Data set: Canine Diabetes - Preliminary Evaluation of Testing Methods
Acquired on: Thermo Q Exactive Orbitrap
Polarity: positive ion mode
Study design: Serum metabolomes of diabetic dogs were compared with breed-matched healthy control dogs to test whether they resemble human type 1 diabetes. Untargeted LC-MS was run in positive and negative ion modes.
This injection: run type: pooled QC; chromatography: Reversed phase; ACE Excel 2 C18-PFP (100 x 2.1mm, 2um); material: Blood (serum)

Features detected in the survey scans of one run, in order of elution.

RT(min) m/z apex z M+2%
7.93 171.0493 1.6e6 2 -
7.93 196.0389 1.3e6 1 -
7.93 216.1377 8.2e5 1 -
7.93 155.0124 3.2e5 - -
7.93 162.0547 2.9e5 - -
7.94 159.5414 9.3e5 2 -
7.94 219.5517 5.3e5 2 -
7.94 118.0650 3.5e5 - -
7.94 208.1326 3.3e5 1 -
7.94 158.5223 2.5e5 2 -
7.94 381.1145 2.5e5 1 -
7.95 416.2116 2.8e5 1 -
7.95 287.0994 2.0e6 1 2
7.95 241.5647 4.9e5 2 -
7.95 337.0884 2.6e5 1 -
7.96 172.5491 1.7e6 2 -
7.96 181.5544 1.1e6 2 -
7.96 130.0496 5.5e5 - -
7.96 79.0178 4.1e5 - -
7.96 328.2320 3.1e5 - -
7.96 155.0700 7.1e5 1 -
7.96 180.5353 4.2e5 2 -
7.96 239.0885 2.5e5 - -
7.97 114.1276 7.4e5 1 -
7.97 192.1048 4.3e5 1 -
7.97 170.0647 2.4e5 - -
7.97 201.1116 8.4e5 1 -
7.97 515.2621 6.3e5 1 -
7.97 219.1221 5.3e5 1 -
7.97 183.1012 3.2e5 1 -
7.97 149.5515 2.6e5 - -
7.97 188.0701 7.7e5 1 -
7.97 446.2586 4.0e5 1 -
7.98 79.0178 3.7e5 - -
7.98 74.0600 2.8e5 - -
7.98 142.5437 1.3e6 - -
7.98 129.0545 6.5e5 1 -
7.98 285.0990 2.8e5 1 -
7.98 151.5489 1.8e6 2 -
7.98 476.3057 1.6e6 1 4
7.98 224.0801 4.9e5 2 -
7.98 111.0434 4.3e5 - -
7.98 222.1331 4.0e5 1 -
7.98 481.2612 3.5e5 1 -
7.98 459.2791 2.8e5 1 -
7.99 284.0796 3.0e5 1 -
7.99 246.1694 2.1e6 - -
7.99 89.5066 1.0e6 - -
8.00 250.0637 5.2e5 1 -
8.00 213.1116 4.3e5 1 -
8.00 139.0751 8.8e5 1 -
8.01 79.0178 3.5e5 - -
8.01 265.1539 3.3e5 1 -
8.02 155.1174 4.6e5 1 -
8.02 267.1196 2.7e5 - -
8.03 89.5067 1.1e6 - -
8.03 82.5371 4.2e5 - -
8.04 239.0883 3.6e5 1 -
8.04 128.1068 3.4e5 - -
8.05 174.1121 8.3e5 1 -
8.06 211.1435 3.2e5 1 -
8.06 243.1332 5.5e5 1 -
8.06 227.1271 1.1e6 1 -
8.06 149.0231 9.1e5 1 -
8.06 245.1377 7.3e5 1 -
8.06 171.5644 6.3e5 2 -
8.06 167.0331 4.4e5 1 -
8.06 285.1301 3.1e5 1 -
8.06 144.0204 2.8e5 - -
8.08 140.0679 1.6e6 - -
8.08 111.0433 2.6e5 - -
8.09 245.1852 1.7e6 1 -
8.09 129.0545 4.7e5 - -
8.09 142.5437 1.7e6 - -
8.09 151.5490 9.6e5 2 -
8.09 215.0747 6.5e5 2 -
8.09 146.0633 3.4e5 - -
8.10 141.0907 2.1e6 1 -
8.10 174.5648 1.4e6 2 -
8.10 266.0691 9.3e5 1 -
8.10 133.5383 8.1e5 - -
8.10 218.1379 6.2e5 1 -
8.10 105.0698 4.7e5 - -
8.10 160.0965 4.0e5 - -
8.10 417.1485 3.2e5 1 -
8.10 411.1317 2.6e5 - -
8.10 206.0696 2.0e6 2 -
8.10 395.1667 2.0e6 1 3
8.10 403.1853 1.6e6 1 5
8.10 89.5066 9.6e5 - -
8.10 520.3319 9.5e5 1 6
8.10 162.0378 7.8e5 2 -
8.10 282.0415 4.7e5 1 12
8.10 79.0178 4.5e5 - -
8.10 249.2426 4.5e5 - -
8.10 406.2042 4.0e5 1 -
8.10 226.5828 3.3e5 - -
8.10 156.0479 2.8e5 - -
8.10 490.2852 2.7e5 1 -
8.10 525.2872 2.5e5 1 -
